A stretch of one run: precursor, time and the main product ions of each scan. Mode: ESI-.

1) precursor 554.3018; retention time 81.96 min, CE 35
'535.344': 45
'504.247': 1000
'486.358': 27
'447.508': 23

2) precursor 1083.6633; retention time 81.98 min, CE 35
'1039.135': 358
'1032.733': 176
'1023.056': 110
'906.970': 516
'564.262': 550
'563.279': 1000
'504.112': 165

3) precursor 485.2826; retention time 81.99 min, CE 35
'471.377': 289
'470.358': 1000
'469.281': 710
'456.490': 45
'455.332': 48
'430.290': 167
'429.286': 388
'428.345': 213
'427.388': 64
'422.383': 290
'421.420': 341
'413.339': 61
'281.204': 161
'280.187': 479

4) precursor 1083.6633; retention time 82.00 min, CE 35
'848.264': 326
'753.558': 367
'708.362': 587
'503.201': 1000
'428.368': 837

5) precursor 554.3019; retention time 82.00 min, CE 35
'535.911': 54
'504.344': 1000
'493.400': 31
'486.455': 35
'423.080': 27

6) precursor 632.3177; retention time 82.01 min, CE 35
'614.302': 467
'596.382': 104
'580.278': 146
'572.344': 1000
'564.338': 900
'533.672': 101
'504.429': 93
'486.381': 396
'428.379': 144
'402.061': 286
'381.899': 889
'349.032': 190
'332.085': 166
'272.102': 137

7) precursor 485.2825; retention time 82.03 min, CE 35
'471.362': 438
'470.330': 1000
'469.292': 454
'456.371': 65
'430.276': 261
'429.309': 344
'428.386': 193
'423.479': 52
'422.419': 370
'421.399': 203
'414.396': 48
'413.271': 48
'281.149': 185
'280.161': 358

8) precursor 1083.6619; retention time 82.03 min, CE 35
'1065.797': 277
'1024.404': 302
'1009.350': 348
'932.908': 347
'875.870': 1000
'871.706': 254
'564.174': 729
'563.440': 348
'485.525': 138

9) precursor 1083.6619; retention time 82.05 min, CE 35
'1041.304': 367
'909.410': 258
'867.378': 227
'830.483': 811
'745.663': 1000
'598.322': 415

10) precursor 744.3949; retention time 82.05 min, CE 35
'681.922': 203
'614.214': 69
'509.487': 92
'507.262': 78
'504.484': 102
'489.367': 175
'483.297': 60
'465.458': 74
'415.344': 171
'391.076': 96
'280.274': 237
'279.344': 1000
'256.271': 75
'255.304': 884

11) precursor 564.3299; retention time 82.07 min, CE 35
'504.332': 1000

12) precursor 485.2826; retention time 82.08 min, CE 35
'471.276': 354
'470.343': 1000
'469.311': 814
'455.314': 62
'430.352': 201
'429.294': 480
'428.254': 223
'427.452': 56
'422.392': 319
'421.390': 379
'414.260': 47
'413.211': 70
'281.256': 168
'280.166': 523

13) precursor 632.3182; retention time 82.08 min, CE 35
'614.383': 550
'610.402': 159
'572.221': 759
'570.632': 147
'564.326': 1000
'538.487': 159
'505.402': 182
'504.166': 201
'485.372': 189
'478.567': 143
'450.754': 273
'447.149': 234
'382.156': 161
'296.312': 259

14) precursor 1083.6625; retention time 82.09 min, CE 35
'1067.720': 615
'1065.843': 197
'1055.421': 293
'1039.722': 226
'876.806': 452
'829.310': 1000
'792.539': 216
'547.246': 422

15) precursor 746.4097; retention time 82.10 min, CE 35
'682.138': 406
'509.247': 192
'507.359': 155
'490.335': 36
'489.318': 130
'483.557': 81
'465.682': 47
'465.073': 50
'416.324': 60
'415.187': 225
'391.350': 51
'281.284': 72
'280.288': 188
'279.274': 1000

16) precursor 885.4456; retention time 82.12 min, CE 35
'867.543': 652
'864.864': 312
'841.426': 355
'839.304': 192
'825.227': 476
'781.204': 403
'651.358': 443
'625.511': 261
'559.410': 1000
'511.351': 375
'485.308': 284
'412.388': 659
'347.379': 243
'339.370': 188

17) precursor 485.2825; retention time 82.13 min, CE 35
'472.307': 529
'471.337': 1000
'470.342': 273
'469.267': 66
'431.375': 188
'430.283': 297
'429.201': 145
'424.388': 63
'423.390': 388
'422.723': 117
'415.233': 60
'282.289': 154
'281.102': 229
'280.112': 126

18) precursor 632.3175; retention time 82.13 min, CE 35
'614.417': 337
'611.747': 223
'608.756': 350
'586.479': 128
'572.062': 1000
'564.406': 270
'529.915': 232
'504.529': 187
'488.149': 150
'486.859': 138
'485.225': 130
'470.304': 129
'402.318': 139
'332.002': 129

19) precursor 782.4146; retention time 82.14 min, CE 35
'764.358': 70
'748.381': 1000
'738.325': 135
'736.459': 59
'695.466': 40
'591.189': 119
'516.377': 148
'498.413': 43
'472.219': 44
'452.356': 31
'406.406': 37
'269.282': 57
'249.208': 274
'236.220': 491

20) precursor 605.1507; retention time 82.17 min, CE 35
'563.229': 693
'545.249': 309
'473.233': 341
'443.199': 49
'311.052': 60
'269.126': 1000

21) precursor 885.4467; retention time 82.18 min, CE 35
'867.233': 1000
'857.686': 195
'841.377': 517
'825.409': 219
'805.452': 283
'800.926': 202
'770.939': 224
'651.315': 351
'625.421': 446
'551.350': 267
'483.137': 310
'467.049': 287
'453.308': 230
'308.119': 212

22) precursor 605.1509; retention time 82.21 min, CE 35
'563.173': 682
'545.199': 314
'473.280': 345
'443.195': 60
'311.062': 41
'269.046': 1000

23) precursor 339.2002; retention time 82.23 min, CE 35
'323.109': 26
'321.250': 191
'295.183': 88
'279.269': 44
'239.073': 32
'225.073': 34
'198.158': 23
'197.078': 90
'184.023': 72
'183.005': 1000
'170.038': 70

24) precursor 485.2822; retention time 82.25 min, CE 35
'471.367': 77
'470.331': 621
'469.317': 1000
'455.298': 68
'430.347': 55
'429.250': 349
'428.293': 212
'427.417': 72
'422.362': 94
'421.384': 455
'413.321': 66
'386.347': 32
'281.283': 52
'280.184': 469

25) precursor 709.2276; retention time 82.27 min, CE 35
'691.431': 83
'690.540': 25
'665.077': 43
'515.079': 746
'471.188': 1000

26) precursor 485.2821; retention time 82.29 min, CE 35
'471.348': 99
'470.294': 607
'469.333': 1000
'455.419': 55
'430.338': 69
'429.301': 418
'428.257': 247
'427.274': 46
'422.359': 107
'421.390': 483
'413.267': 64
'386.317': 34
'281.171': 58
'280.191': 471

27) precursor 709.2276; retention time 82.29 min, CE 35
'691.342': 66
'649.114': 22
'515.070': 687
'471.239': 1000
'456.337': 63

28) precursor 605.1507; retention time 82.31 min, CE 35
'563.171': 755
'545.183': 394
'473.237': 398
'455.122': 20
'443.074': 63
'311.120': 46
'269.002': 1000

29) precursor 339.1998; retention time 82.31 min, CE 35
'321.253': 208
'320.177': 26
'295.243': 90
'279.195': 27
'275.264': 50
'239.172': 40
'225.189': 41
'197.983': 25
'196.990': 79
'183.969': 91
'182.946': 1000
'170.010': 61

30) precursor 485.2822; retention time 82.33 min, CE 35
'471.245': 88
'470.315': 657
'469.335': 1000
'455.373': 80
'430.401': 60
'429.260': 394
'428.260': 231
'427.452': 84
'422.440': 87
'421.354': 486
'413.229': 57
'386.249': 36
'281.212': 44
'280.156': 460

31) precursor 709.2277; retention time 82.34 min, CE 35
'691.419': 22
'515.108': 596
'471.204': 1000
'456.175': 28

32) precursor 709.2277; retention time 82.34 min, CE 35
'692.384': 40
'691.464': 91
'650.982': 22
'649.383': 38
'516.050': 456
'515.025': 727
'472.271': 613
'471.293': 1000
'456.241': 36
'341.137': 21
'284.142': 21
'279.234': 32

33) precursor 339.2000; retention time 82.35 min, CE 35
'323.400': 35
'321.271': 154
'279.198': 22
'275.236': 47
'239.156': 42
'225.082': 35
'198.082': 33
'196.953': 65
'184.027': 74
'182.950': 1000
'170.086': 76

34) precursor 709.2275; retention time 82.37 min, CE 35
'692.563': 28
'691.548': 45
'682.219': 24
'663.613': 31
'555.331': 24
'537.459': 30
'516.025': 354
'515.048': 737
'477.144': 36
'472.277': 677
'471.235': 1000

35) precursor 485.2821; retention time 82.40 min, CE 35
'472.329': 548
'471.314': 1000
'470.405': 312
'469.152': 110
'431.419': 303
'430.320': 361
'429.283': 209
'428.524': 74
'424.314': 73
'423.421': 496
'422.371': 138
'282.262': 172
'281.132': 294
'280.217': 243

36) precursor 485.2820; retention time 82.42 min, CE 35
'471.324': 290
'470.328': 1000
'469.360': 927
'455.267': 50
'430.299': 185
'429.298': 472
'428.267': 284
'427.320': 61
'422.411': 283
'421.391': 412
'413.218': 71
'386.281': 45
'281.198': 128
'280.192': 519

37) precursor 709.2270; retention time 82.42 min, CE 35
'692.315': 24
'691.520': 64
'666.382': 25
'665.226': 34
'516.052': 379
'515.012': 842
'472.213': 510
'471.229': 1000
'279.248': 36

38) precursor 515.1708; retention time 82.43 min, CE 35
'497.487': 114
'496.537': 170
'483.315': 265
'479.433': 51
'471.279': 1000
'469.346': 70
'456.368': 115
'455.093': 52
'439.183': 44
'335.048': 49
'283.114': 47
'278.261': 149
'277.184': 61
'193.045': 547

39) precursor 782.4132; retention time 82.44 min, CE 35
'763.824': 65
'748.350': 1000
'746.442': 30
'738.275': 98
'695.529': 65
'604.639': 36
'591.496': 32
'550.198': 42
'516.326': 115
'506.418': 51
'498.237': 66
'298.150': 31
'249.109': 350
'236.213': 502

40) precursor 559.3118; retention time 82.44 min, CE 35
'542.396': 84
'541.243': 53
'531.363': 33
'516.117': 38
'514.105': 1000
'513.180': 410
'500.572': 37
'451.429': 24
'307.950': 28
'278.295': 533
'277.275': 583
'253.012': 99

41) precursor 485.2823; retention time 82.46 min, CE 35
'471.324': 358
'470.349': 1000
'469.449': 765
'468.750': 68
'456.381': 53
'455.252': 52
'430.361': 203
'429.285': 403
'428.245': 229
'422.406': 396
'421.373': 312
'413.300': 69
'281.250': 193
'280.169': 452

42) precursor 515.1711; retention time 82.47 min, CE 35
'500.226': 69
'497.355': 162
'483.349': 99
'471.215': 1000
'469.336': 93
'455.704': 50
'454.689': 62
'452.790': 63
'335.308': 79
'307.090': 83
'278.220': 154
'277.223': 86
'207.122': 48
'193.059': 363

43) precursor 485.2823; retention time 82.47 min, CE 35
'473.215': 78
'472.299': 453
'471.331': 1000
'470.340': 151
'469.312': 91
'457.401': 74
'431.384': 194
'430.366': 299
'429.249': 78
'423.447': 344
'415.298': 65
'282.283': 177
'281.268': 258
'280.201': 181

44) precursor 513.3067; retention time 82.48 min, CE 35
'495.367': 167
'477.239': 44
'469.132': 67
'467.494': 58
'455.485': 26
'453.538': 28
'451.890': 24
'389.695': 22
'349.231': 163
'327.233': 26
'277.194': 1000
'271.220': 29
'253.218': 65
'163.124': 37

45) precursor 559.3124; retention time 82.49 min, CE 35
'542.639': 47
'541.985': 83
'541.197': 49
'516.368': 47
'514.121': 1000
'512.967': 112
'502.376': 45
'485.697': 51
'433.419': 47
'398.304': 45
'278.225': 664
'277.303': 508
'254.039': 28
'253.062': 89

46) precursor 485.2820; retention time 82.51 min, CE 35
'471.304': 342
'470.363': 1000
'469.323': 766
'456.315': 47
'455.400': 44
'430.317': 261
'429.264': 451
'428.345': 232
'422.400': 345
'421.363': 365
'414.273': 50
'413.294': 59
'281.263': 191
'280.158': 448

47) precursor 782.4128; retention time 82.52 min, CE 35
'764.480': 39
'748.541': 1000
'738.208': 83
'730.191': 52
'722.216': 24
'695.387': 79
'591.152': 33
'554.450': 26
'516.347': 170
'506.248': 98
'363.884': 34
'253.171': 62
'249.219': 369
'236.171': 456

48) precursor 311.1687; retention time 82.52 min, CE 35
'293.170': 336
'283.213': 31
'269.301': 74
'268.155': 29
'267.163': 125
'255.297': 23
'249.123': 110
'247.297': 54
'239.175': 39
'224.857': 25
'198.071': 70
'196.983': 23
'184.078': 91
'182.952': 1000

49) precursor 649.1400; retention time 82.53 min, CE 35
'631.748': 73
'631.127': 73
'612.530': 26
'606.120': 41
'605.189': 1000
'587.719': 28
'573.402': 43
'563.725': 31
'545.325': 25
'529.350': 36
'449.116': 27
'429.945': 25
'319.174': 25
'229.229': 25

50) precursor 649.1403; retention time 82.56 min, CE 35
'631.427': 146
'630.259': 47
'628.604': 24
'613.583': 24
'612.887': 38
'605.183': 1000
'603.562': 31
'601.980': 30
'589.271': 58
'587.370': 50
'506.145': 28
'465.453': 28
'457.420': 24
'346.277': 23

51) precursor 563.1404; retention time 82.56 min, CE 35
'519.308': 39
'443.199': 42
'431.229': 229
'413.115': 23
'311.182': 42
'269.116': 1000

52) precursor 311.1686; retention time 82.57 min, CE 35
'293.262': 345
'283.122': 66
'269.176': 45
'267.199': 153
'253.224': 37
'249.218': 102
'247.294': 30
'239.164': 36
'225.114': 40
'212.067': 24
'198.072': 66
'184.032': 119
'182.978': 1000
'170.003': 45

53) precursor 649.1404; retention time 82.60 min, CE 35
'631.326': 97
'630.404': 32
'613.613': 25
'606.829': 66
'605.173': 1000
'603.501': 41
'602.368': 46
'589.356': 32
'587.604': 35
'547.204': 40
'493.785': 28
'479.388': 26
'412.362': 26
'269.150': 47

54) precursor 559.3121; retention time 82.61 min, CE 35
'541.777': 40
'541.101': 94
'515.437': 31
'513.094': 1000
'499.427': 37
'482.979': 24
'466.311': 23
'297.282': 22
'277.275': 804
'253.109': 124

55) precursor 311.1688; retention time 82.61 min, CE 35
'293.300': 388
'283.222': 39
'269.104': 49
'267.178': 162
'249.280': 81
'247.239': 62
'239.154': 44
'225.178': 33
'212.054': 29
'198.094': 64
'197.173': 50
'183.995': 118
'182.969': 1000
'170.057': 65

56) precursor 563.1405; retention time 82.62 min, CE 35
'544.473': 26
'443.191': 51
'431.165': 204
'311.241': 32
'269.054': 1000

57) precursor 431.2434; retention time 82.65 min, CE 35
'415.114': 21
'413.445': 58
'412.318': 23
'285.244': 63
'281.119': 22
'268.963': 188
'267.282': 31
'163.058': 46
'145.040': 1000

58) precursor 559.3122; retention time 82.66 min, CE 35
'540.829': 76
'525.507': 30
'515.181': 92
'513.167': 1000
'512.546': 75
'499.385': 33
'493.167': 53
'485.775': 36
'413.417': 27
'295.091': 53
'277.239': 732
'271.246': 32
'253.070': 113
'235.085': 31

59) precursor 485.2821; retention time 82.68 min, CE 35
'471.336': 73
'470.325': 642
'469.279': 1000
'455.257': 76
'430.361': 67
'429.291': 392
'428.308': 252
'427.408': 67
'422.360': 104
'421.399': 456
'413.324': 71
'386.229': 49
'281.158': 73
'280.138': 450

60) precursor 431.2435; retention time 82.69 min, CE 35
'413.377': 43
'285.197': 65
'269.150': 94
'163.041': 46
'144.994': 1000

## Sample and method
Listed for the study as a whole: Petroselinum crispum, blank sample
Mass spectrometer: LTQ-FT (Thermo Fisher Scientific)
Sample: cultivar: Paramount; tissue: shoot; treatment: greenhouse grown; organism: Petroselinum crispum
Data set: LC-MS analysis of parsley
Accession: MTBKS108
